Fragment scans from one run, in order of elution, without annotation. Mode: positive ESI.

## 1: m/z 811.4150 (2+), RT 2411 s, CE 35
m/e	Int. [%]
665.7836	8
666.5317	8
680.0986	53
680.9367	12
722.5776	11
723.3118	6
727.6685	4
728.4273	4
736.6431	100
737.5527	20
788.1194	20
788.8903	7
793.7217	9
801.7642	5
994.4568	3
1065.4739	9
1066.5651	5
1164.5284	14
1165.5546	12
1166.6941	4
1221.6260	7
1222.6628	5

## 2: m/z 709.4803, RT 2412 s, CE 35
m/e	Int. [%]
597.5106	100
691.3281	4

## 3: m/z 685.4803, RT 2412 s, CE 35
m/e	Int. [%]
243.1519	7
261.2620	13
265.7549	19
301.0498	8
317.1172	32
351.7368	18
401.9778	15
403.0471	21
405.2571	16
411.0439	8
422.7524	6
425.4044	21
429.1526	16
457.5516	26
473.3358	15
556.6189	13
573.2277	100
587.3324	21
625.4260	21
652.9877	10
658.3010	9
667.5419	21

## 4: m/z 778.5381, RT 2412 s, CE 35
m/e	Int. [%]
310.3447	18
317.3142	11
403.8177	10
469.4974	12
484.1011	28
495.4238	15
500.3740	100
517.8559	23
518.5615	38
545.0313	18
553.2907	29
554.2772	26
595.7690	23
603.1231	10
657.4902	10
661.3302	17
664.7153	26
665.6607	21
666.4877	30
679.5153	13
759.2908	18
760.3132	11

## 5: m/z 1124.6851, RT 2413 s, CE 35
m/e	Int. [%]
994.6296	8
995.6111	7
1037.6643	4
1038.7267	3
1065.6619	100
1066.6638	98
1095.6771	4
1096.8068	4
1105.6614	24
1106.6494	27

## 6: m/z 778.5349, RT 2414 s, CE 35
m/e	Int. [%]
315.2037	6
360.1818	25
397.1556	17
500.3236	100
518.1911	19
519.3876	18
545.3231	12
585.3514	7
591.3846	10
595.3906	10
596.7065	10
598.2048	10
615.7339	9
620.3445	19
647.6559	35
666.0411	7
666.9001	13
673.3613	19
679.5929	22
699.5965	18
700.5423	14
760.2172	28

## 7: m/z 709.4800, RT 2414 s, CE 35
m/e	Int. [%]
596.5483	19
597.5267	100
611.3700	5
691.4543	4

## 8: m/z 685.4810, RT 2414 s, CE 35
m/e	Int. [%]
247.1552	13
308.0652	16
313.3030	11
317.3218	44
342.0237	16
367.1919	11
405.2065	32
413.1788	17
415.1660	45
423.5107	11
429.0247	17
429.9526	32
573.4228	100
581.5159	12
587.4840	60
591.1129	16
606.0430	10
621.5396	18
641.0096	10
644.9797	17
649.4678	42
667.1437	32

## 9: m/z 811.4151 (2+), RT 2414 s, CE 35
m/e	Int. [%]
666.1710	14
679.8242	21
680.4841	54
722.3409	9
723.0115	14
727.7227	5
728.4988	5
736.3127	57
737.0493	100
788.2359	22
789.0759	6
792.8487	3
793.5768	8
801.9160	10
994.4971	5
1065.5339	10
1066.4907	7
1164.5398	19
1165.5989	16
1166.5898	5
1221.5732	7
1222.5303	7

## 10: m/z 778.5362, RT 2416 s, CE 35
m/e	Int. [%]
241.2513	19
299.0676	4
334.1638	3
339.3369	12
357.3264	8
416.7951	16
423.3254	5
461.5497	4
498.9242	7
500.3358	100
518.0314	36
540.0153	6
545.6411	10
553.5497	12
573.5540	5
614.5262	4
616.6724	4
666.6494	19
667.2621	8
726.8706	10
759.0942	25
760.7842	24

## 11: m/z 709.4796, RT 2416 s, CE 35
m/e	Int. [%]
597.5298	100
611.2864	6

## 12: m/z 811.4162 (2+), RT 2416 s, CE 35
m/e	Int. [%]
308.1342	4
665.8613	7
666.4713	12
680.1513	69
681.0532	12
722.6885	20
723.5027	4
727.6260	4
736.3411	61
737.0271	100
788.1712	22
789.0046	8
793.4259	14
801.8421	8
994.5523	4
1065.4956	6
1066.5408	10
1164.5909	19
1165.5698	18
1166.5959	5
1221.6821	10
1222.5868	6

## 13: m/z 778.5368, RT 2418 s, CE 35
m/e	Int. [%]
333.4041	15
334.6707	16
371.2720	9
451.2631	33
471.2446	12
497.0026	9
500.3881	100
503.6571	11
518.3785	58
554.7369	13
567.0618	9
575.1854	18
595.4441	33
600.1061	7
619.3725	10
620.2252	12
657.0682	6
665.5407	29
666.3837	7
699.3875	12
718.6417	41
741.8831	14

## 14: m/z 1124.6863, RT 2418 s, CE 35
m/e	Int. [%]
994.6427	6
995.7382	6
1038.6134	4
1065.7037	74
1066.6852	100
1096.7853	4
1105.7076	17
1106.6606	26

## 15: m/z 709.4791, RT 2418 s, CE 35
m/e	Int. [%]
597.5143	100
611.6649	3
691.6319	7

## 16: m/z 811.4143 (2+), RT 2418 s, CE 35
m/e	Int. [%]
665.8498	6
666.5219	6
680.0316	43
680.9494	12
722.3733	5
723.1254	8
728.0801	7
736.6371	100
737.5132	15
788.1247	17
789.0182	5
792.8366	3
793.6437	7
801.8492	4
994.5345	3
1065.4854	7
1066.5369	5
1164.5092	13
1165.5381	9
1221.6340	5
1222.6738	4

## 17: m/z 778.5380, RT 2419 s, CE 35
m/e	Int. [%]
282.2215	9
341.0652	5
354.8454	3
498.4901	30
500.4474	100
502.9927	7
504.0460	4
506.3586	4
518.4072	27
524.9340	9
553.8682	31
635.2366	3
693.2121	15
700.0953	5
703.5801	14
742.0399	4
751.0482	9
760.0101	12
760.6942	25

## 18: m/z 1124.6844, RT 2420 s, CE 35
m/e	Int. [%]
994.6138	8
995.6119	6
1037.6886	3
1038.6355	4
1065.7206	100
1066.6511	91
1095.6439	4
1096.7002	4
1105.7216	25
1106.6697	23

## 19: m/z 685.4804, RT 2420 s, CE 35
m/e	Int. [%]
227.2712	6
243.2933	4
299.9651	5
317.0115	12
331.0572	10
341.9771	6
355.2651	6
367.3005	9
390.6889	9
406.4035	5
415.2268	13
429.1083	6
454.2110	8
476.1696	5
495.7375	17
499.1732	20
573.3906	100
587.2864	60
604.3418	7
649.5193	11
653.1176	15
666.9384	5

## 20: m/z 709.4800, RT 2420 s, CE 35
m/e	Int. [%]
471.3059	5
497.3057	4
579.3366	4
596.9351	32
597.6455	100
611.4371	10
691.4059	7

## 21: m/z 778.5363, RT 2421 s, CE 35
m/e	Int. [%]
404.1031	12
428.8970	7
462.4477	23
495.2794	11
500.4001	100
518.2101	26
522.9378	12
545.1579	4
549.3234	8
595.2172	5
613.7182	14
616.6415	11
619.4276	6
636.9185	5
657.3963	7
666.6341	29
679.6254	16
692.3990	17
720.6744	12
732.2966	4
746.8560	4
760.4074	53

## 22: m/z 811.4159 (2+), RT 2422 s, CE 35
m/e	Int. [%]
666.1730	9
680.1180	47
681.0672	6
722.6566	12
728.0357	6
736.6232	100
737.5680	13
788.1119	17
789.0014	3
793.1914	6
794.1441	5
802.1547	5
994.4738	3
1065.5625	7
1066.5562	5
1164.5132	13
1165.5563	11
1166.5930	3
1221.7529	7
1222.6846	3

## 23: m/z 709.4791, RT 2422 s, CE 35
m/e	Int. [%]
408.4383	4
481.4883	3
485.5464	3
505.4718	4
555.0090	3
579.4398	8
595.6836	5
597.0549	56
597.6666	100
611.3786	12
663.9433	3
691.5264	12

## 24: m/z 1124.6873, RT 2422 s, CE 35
m/e	Int. [%]
994.6310	8
995.6603	6
1037.7394	3
1038.6569	4
1065.6945	91
1066.6726	100
1095.6392	3
1096.7794	4
1105.6838	21
1106.6671	24

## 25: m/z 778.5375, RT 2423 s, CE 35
m/e	Int. [%]
403.0808	6
496.4351	15
498.4747	8
500.4219	46
508.4764	9
518.4221	100
544.2939	7
545.2069	10
565.3454	4
606.7894	14
616.0922	11
638.4940	6
666.4598	21
680.6270	3
716.1494	29
746.4506	4
760.4152	8

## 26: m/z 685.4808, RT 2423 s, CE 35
m/e	Int. [%]
317.1228	29
335.0892	16
342.2355	11
387.2230	15
421.2020	20
429.2336	12
469.5681	13
485.1478	9
507.2179	9
523.0742	17
559.5302	46
560.5609	16
569.0836	16
572.3484	8
573.4163	100
587.4742	44
591.3088	11
606.2466	12
627.3456	17
653.4368	24
666.3671	18
667.0129	19

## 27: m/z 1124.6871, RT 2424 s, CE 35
m/e	Int. [%]
994.6182	7
995.6675	7
1037.6279	4
1038.6000	3
1065.6804	94
1066.6637	100
1095.6235	4
1096.7744	4
1105.7056	21
1106.6827	25

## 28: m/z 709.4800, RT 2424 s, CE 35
m/e	Int. [%]
596.9199	13
597.5829	100
611.3490	6
691.3270	5

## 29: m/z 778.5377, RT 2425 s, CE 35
m/e	Int. [%]
267.1166	5
343.0390	5
383.1490	3
465.5146	16
484.3034	11
500.3714	100
518.4752	23
529.5383	12
536.2906	4
575.5450	6
593.4577	17
595.4017	10
605.6246	6
631.1965	11
639.2377	5
647.2042	3
650.5253	8
680.1331	4
704.0319	10
714.3425	7
760.2901	24
760.9911	9

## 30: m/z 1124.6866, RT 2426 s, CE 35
m/e	Int. [%]
994.5903	7
995.5774	7
1038.6968	4
1065.6857	73
1066.6528	100
1096.6224	4
1105.8069	20
1106.6870	23

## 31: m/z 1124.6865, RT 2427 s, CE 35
m/e	Int. [%]
994.6599	7
995.6448	7
1037.6509	3
1038.6892	3
1065.7195	97
1066.6525	100
1095.6116	4
1096.7764	3
1105.6963	22
1106.6682	23

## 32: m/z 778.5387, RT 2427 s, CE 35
m/e	Int. [%]
258.1898	5
372.6505	6
425.9102	4
430.8850	4
500.5065	100
518.4275	27
547.9328	22
595.3297	13
644.4786	6
648.2739	9
665.5735	4
666.8404	8
714.4988	10
742.4111	7
756.2844	12
760.3619	19

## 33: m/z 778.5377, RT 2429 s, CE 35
m/e	Int. [%]
500.2548	53
503.2993	12
516.4045	9
518.3600	100
589.6219	8
606.8790	14
609.4026	6
632.5601	6
666.4147	26
680.3580	21
688.6414	5
699.7078	6
719.4016	13
728.8116	13
760.7510	13

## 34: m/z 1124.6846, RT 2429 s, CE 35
m/e	Int. [%]
994.6221	8
995.6902	7
1037.5898	3
1038.6580	4
1065.7117	100
1066.6117	85
1095.6862	4
1096.7386	3
1105.6926	23
1106.6699	22

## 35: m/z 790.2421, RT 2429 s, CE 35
m/e	Int. [%]
308.0769	32
375.9719	100
553.8355	19
677.7322	8
771.2938	6

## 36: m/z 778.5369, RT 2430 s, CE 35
m/e	Int. [%]
337.2413	19
449.4714	5
480.4266	15
486.3088	7
494.2536	15
500.2719	86
518.2120	100
523.2086	6
542.3474	5
545.9313	46
552.4965	4
553.8889	37
561.3249	12
631.6949	5
666.5460	24
680.2559	19
737.5854	40

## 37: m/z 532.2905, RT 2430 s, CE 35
m/e	Int. [%]
195.0038	8
209.1360	5
218.9581	12
235.2656	12
301.8744	5
332.1145	8
352.1189	13
361.9998	20
366.2919	6
383.3442	57
398.2616	14
402.2731	13
419.4313	10
458.4775	27
469.3729	38
503.8380	25
505.1531	40
510.1285	20
514.7765	100
517.0090	17

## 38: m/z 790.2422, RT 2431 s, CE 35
m/e	Int. [%]
308.0287	19
375.9858	100
553.5625	16
558.7645	3
771.2637	3

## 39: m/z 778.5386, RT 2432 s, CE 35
m/e	Int. [%]
282.2538	21
428.7567	10
439.5391	14
497.9722	14
500.4378	100
516.5566	20
518.0668	44
518.6745	77
548.6116	17
566.1810	54
574.8935	25
595.4673	4
634.6058	12
648.4108	19
665.7101	6
666.4470	50
680.3419	37
702.3086	19
706.3138	18
742.7009	20
760.1313	5

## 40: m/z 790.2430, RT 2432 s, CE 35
m/e	Int. [%]
265.9312	3
308.0399	35
375.8691	100
554.1485	9
558.8549	5
677.4363	3
678.2537	4
692.4749	4
729.3978	3
771.1403	4
772.1993	5

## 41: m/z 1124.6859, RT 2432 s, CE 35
m/e	Int. [%]
994.6243	7
995.6660	8
1037.6790	4
1038.6729	4
1065.6334	100
1066.6377	95
1095.7496	4
1096.8362	4
1105.6962	23
1106.7169	26

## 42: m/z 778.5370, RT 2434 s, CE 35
m/e	Int. [%]
299.0192	6
304.2669	13
315.2105	15
371.3345	10
472.1877	14
500.4560	100
518.1894	64
592.3831	4
631.1295	7
664.5779	6
665.5241	6
666.4944	25
680.6165	3
699.2510	4
742.8893	6
760.1458	22

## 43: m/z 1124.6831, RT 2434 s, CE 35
m/e	Int. [%]
994.5337	8
995.7354	6
1037.7452	4
1038.6810	3
1065.6658	100
1066.6600	92
1095.6395	4
1096.6726	4
1105.7092	24
1106.6760	25

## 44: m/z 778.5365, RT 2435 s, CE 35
m/e	Int. [%]
420.3334	4
422.1660	5
499.5093	4
500.3869	100
505.2267	7
518.2286	81
553.5197	7
593.3218	8
595.6104	6
639.1993	6
662.5690	7
665.1745	7
666.4999	19
679.1133	4
690.0599	7
697.3065	9
700.5632	7
718.7081	9
724.8009	27
732.3312	12
760.2232	9

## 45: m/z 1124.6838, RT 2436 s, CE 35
m/e	Int. [%]
864.5098	3
994.5841	8
995.6737	6
1037.7312	4
1038.7393	4
1065.6931	100
1066.6443	94
1095.5884	3
1096.7101	3
1105.6488	23
1106.6487	23

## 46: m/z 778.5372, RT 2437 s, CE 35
m/e	Int. [%]
282.0757	14
309.3861	4
335.0982	4
343.3137	10
432.4270	10
454.3857	4
496.1826	5
500.2211	100
500.8647	8
505.0115	9
518.2375	44
588.8362	8
595.3574	7
615.2369	8
646.6393	23
665.9555	9
666.7244	18
742.1772	25
760.4396	6

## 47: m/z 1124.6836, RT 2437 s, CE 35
m/e	Int. [%]
994.6433	8
995.6705	5
1037.6904	3
1038.6633	3
1065.6873	100
1066.6658	82
1095.7249	4
1105.7360	24
1106.7063	19

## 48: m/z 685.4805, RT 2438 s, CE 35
m/e	Int. [%]
223.2377	12
243.2926	11
299.1328	9
317.3936	36
333.1838	12
342.1782	11
397.3138	21
403.0738	14
405.0725	9
411.9535	11
473.2780	36
475.6800	28
492.0587	23
517.2131	19
573.4874	100
587.4512	82
588.8168	15
635.4799	29
649.4612	16
651.1364	10
667.5622	14
669.4885	51

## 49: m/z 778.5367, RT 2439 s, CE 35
m/e	Int. [%]
255.1760	3
343.4011	16
371.2418	9
402.3675	14
441.7018	9
500.1268	100
500.7867	34
518.2516	40
552.0675	12
595.8065	17
597.7701	14
647.4122	10
656.9874	20
666.6293	22
760.0038	17

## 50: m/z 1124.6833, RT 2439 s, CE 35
m/e	Int. [%]
863.5795	4
994.6343	8
995.6444	5
1037.6619	4
1065.7148	100
1066.6278	87
1095.6836	3
1105.6503	23
1106.6526	21

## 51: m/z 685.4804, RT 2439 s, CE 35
m/e	Int. [%]
309.3689	9
317.3205	13
335.7495	18
355.1787	11
363.0285	5
377.3893	11
405.3093	4
425.3806	30
431.2216	15
446.9910	13
474.2144	39
513.2322	6
555.6500	11
573.5085	100
587.3942	53
591.5169	49
611.4847	15
627.4787	10
635.7735	22
641.2895	9
653.1836	19
667.1993	33

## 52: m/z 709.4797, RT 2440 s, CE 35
m/e	Int. [%]
561.5753	3
579.5600	5
595.5702	6
596.8943	51
597.6505	100
611.4907	7
691.2900	11

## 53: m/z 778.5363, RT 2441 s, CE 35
m/e	Int. [%]
403.8052	16
441.2247	7
469.4340	56
500.5279	100
518.2410	98
593.7125	30
595.4445	36
615.2840	19
634.3823	29
637.1816	9
644.4484	37
665.5784	71
678.6281	15
680.2990	11
698.5101	21
703.9566	23
718.3187	12
728.2186	26
742.3430	17
755.9238	27

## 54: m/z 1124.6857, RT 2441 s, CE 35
m/e	Int. [%]
994.5470	7
995.7297	5
1037.6992	4
1038.7067	3
1065.6814	100
1066.6644	80
1095.6565	3
1096.6147	3
1105.6572	22
1106.6750	20

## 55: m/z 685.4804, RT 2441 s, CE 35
m/e	Int. [%]
326.0184	18
329.4063	18
331.3520	18
347.8134	22
349.1786	22
403.2336	69
423.2156	40
425.4208	43
449.2913	43
473.3492	30
515.9166	27
546.1924	17
566.4590	18
570.8284	22
573.4704	100
587.5469	39
591.2462	44
605.6047	45
609.6927	22
654.5038	23
667.3294	44
672.7460	37

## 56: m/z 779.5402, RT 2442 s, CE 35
m/e	Int. [%]
350.9550	3
481.1525	3
500.3947	100
501.4189	17
511.4293	5
518.3615	47
519.3748	26
595.4887	9
623.5643	4
663.5882	9
667.3203	52
680.3418	5
681.5771	20
725.5552	7
735.4644	8
755.3057	3
761.5052	3

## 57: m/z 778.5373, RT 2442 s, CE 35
m/e	Int. [%]
258.1681	9
357.2906	6
441.2206	8
495.2542	19
500.2458	100
505.2456	31
518.4300	62
575.4310	26
595.4335	90
647.6774	11
666.0550	27
666.6807	8
679.6634	16
760.3426	18

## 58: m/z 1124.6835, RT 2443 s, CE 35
m/e	Int. [%]
994.6182	7
995.6608	7
1038.6301	3
1065.6857	79
1066.6665	100
1095.6431	3
1096.7844	4
1105.6688	18
1106.7474	27

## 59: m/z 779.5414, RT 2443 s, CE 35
m/e	Int. [%]
317.3114	4
347.3607	6
499.7187	24
500.3451	84
501.3167	22
518.4243	100
519.3126	28
543.8216	6
546.4940	8
596.4568	5
621.5187	13
666.6319	14
667.4196	30
680.5822	16
693.7462	11
697.4152	9
700.3077	16
708.4346	8
746.4651	5
750.4691	4
760.5606	17
761.4174	12

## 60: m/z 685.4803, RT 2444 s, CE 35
m/e	Int. [%]
215.1578	12
317.3652	31
318.0444	10
341.3329	10
342.1692	11
349.3680	15
381.1772	8
399.3663	9
429.2792	8
475.3049	20
484.0382	9
499.8599	14
524.3766	12
573.4871	100
579.4850	14
583.3709	13
587.4033	34
591.5201	9
622.2900	17
649.2673	11
667.5180	33
677.5928	20

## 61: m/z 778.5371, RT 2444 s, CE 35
m/e	Int. [%]
281.1756	14
329.6596	4
379.8303	16
444.2455	12
458.9914	19
500.3633	100
518.3987	57
553.1584	6
574.1709	13
615.5195	9
639.3047	15
665.6492	17
666.4429	27
680.3102	6
700.3703	56
707.9828	50
732.7099	19
734.3403	14
737.4566	17
742.6497	20
749.6666	33
760.2875	21

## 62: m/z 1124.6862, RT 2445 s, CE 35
m/e	Int. [%]
994.6387	7
995.6655	7
1037.6388	4
1038.6820	3
1065.7101	100
1066.6693	93
1095.7397	3
1096.8203	3
1105.6987	23
1106.6763	23

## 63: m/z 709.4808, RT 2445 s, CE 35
m/e	Int. [%]
597.4412	100
611.5355	4
691.3079	3

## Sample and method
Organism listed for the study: Brassica oleracea var. capitata
Instrument: LTQ-FT (Thermo Fisher Scientific)
Run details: tissue: leaf; cultivar: Satsukiou; organism: Brassica oleracea var. capitata
Title: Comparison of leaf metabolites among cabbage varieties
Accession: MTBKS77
